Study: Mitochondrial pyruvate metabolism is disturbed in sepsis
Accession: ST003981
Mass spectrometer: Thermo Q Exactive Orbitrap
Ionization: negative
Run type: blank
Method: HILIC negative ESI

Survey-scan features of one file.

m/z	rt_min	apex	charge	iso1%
443.304	31.46	3.1e5	-	-
369.274	31.47	9.6e5	-	-
462.333	31.47	9.2e5	1	26
469.437	31.47	8.0e5	1	29
498.354	31.48	3.3e5	-	-
433.319	31.49	1.2e6	-	-
518.370	31.49	3.9e5	-	-
393.293	31.50	6.2e5	-	-
403.316	31.50	3.3e5	-	-
435.316	31.52	4.5e5	-	-
433.298	31.52	3.9e5	-	-
434.322	31.52	3.3e5	-	-
457.364	31.53	2.7e6	-	-
386.290	31.53	1.8e6	-	-
706.555	31.53	3.2e5	-	-
326.268	31.55	3.3e6	1	19
445.319	31.56	8.6e5	1	28
416.310	31.56	7.1e5	-	-
362.245	31.56	3.3e5	-	-
387.293	31.57	4.7e5	-	-
161.046	31.58	9.8e6	-	-
469.364	31.58	2.4e6	1	27
424.342	31.58	1.5e6	-	-
283.238	31.58	9.1e5	-	-
430.364	31.58	5.9e5	-	-
540.401	31.58	3.2e5	-	-
414.313	31.60	2.3e6	-	-
379.339	31.60	1.8e6	-	-
440.365	31.60	1.3e6	-	-
346.284	31.60	1.2e6	-	-
393.293	31.60	6.6e5	-	-
578.491	31.60	6.3e5	1	33
525.427	31.60	3.1e5	-	-
267.232	31.61	6.6e5	-	-
845.608	31.62	3.1e5	-	-
439.361	31.63	9.6e6	-	-
378.336	31.63	6.8e6	-	-
414.332	31.64	7.7e5	1	26
458.367	31.64	7.6e5	-	-
354.311	31.64	5.2e5	-	-
147.030	31.64	3.9e5	-	-
388.305	31.64	3.6e5	-	-
466.390	31.64	3.2e5	-	-
425.345	31.65	3.9e5	-	-
481.400	31.67	1.0e6	-	-
509.360	31.68	3.1e5	-	-
332.269	31.69	1.3e6	-	-
435.335	31.69	4.7e5	-	-
407.309	31.69	3.5e5	-	-
367.295	31.69	3.1e5	-	-
470.396	31.70	4.4e5	-	-
220.206	31.70	3.8e5	-	-
455.384	31.71	6.7e6	1	28
695.311	31.71	4.0e6	1	40
257.239	31.71	1.4e6	-	-
459.379	31.71	1.1e6	1	25
238.217	31.71	5.6e5	-	-
413.289	31.72	5.6e5	-	-
212.081	31.72	4.6e5	-	-
500.406	31.72	3.0e5	-	-
314.269	31.73	4.8e5	-	-
157.016	31.74	3.2e5	-	-
482.404	31.74	3.1e5	-	-
483.416	31.76	4.8e5	-	-
512.407	31.76	3.2e5	-	-
378.274	31.76	3.1e5	-	-
431.340	31.76	9.9e5	-	-
98.939	31.76	8.8e5	-	-
147.030	31.76	5.9e5	-	-
133.924	31.76	5.0e5	-	-
255.225	31.77	4.4e6	1	11
311.294	31.77	1.3e6	1	28
381.347	31.77	3.4e5	-	-
634.578	31.78	2.4e6	1	44
255.219	31.78	1.1e6	-	-
173.937	31.78	3.4e5	-	-
365.235	31.79	2.0e6	-	-
315.252	31.79	2.0e6	1	22
891.527	31.79	1.4e6	1	54
313.077	31.79	4.9e5	-	-
355.294	31.80	4.5e6	1	19
337.234	31.80	3.0e6	1	23
659.547	31.80	7.9e5	1	37
779.569	31.80	7.8e5	-	-
611.537	31.80	6.8e5	-	-
603.530	31.80	5.2e5	-	-
665.583	31.80	4.6e5	-	-
311.167	31.80	3.6e5	-	-
701.593	31.81	5.0e6	1	56
651.604	31.81	1.2e6	1	50
414.357	31.81	1.0e6	-	-
1014.804	31.81	5.9e5	-	-
504.393	31.81	4.6e5	-	-
561.305	31.81	3.4e5	-	-
533.455	31.82	1.7e6	-	-
351.219	31.82	1.3e6	-	-
653.583	31.82	6.8e5	-	-
476.278	31.82	6.5e5	-	-
447.343	31.82	3.9e5	-	-
413.373	31.82	3.9e5	-	-
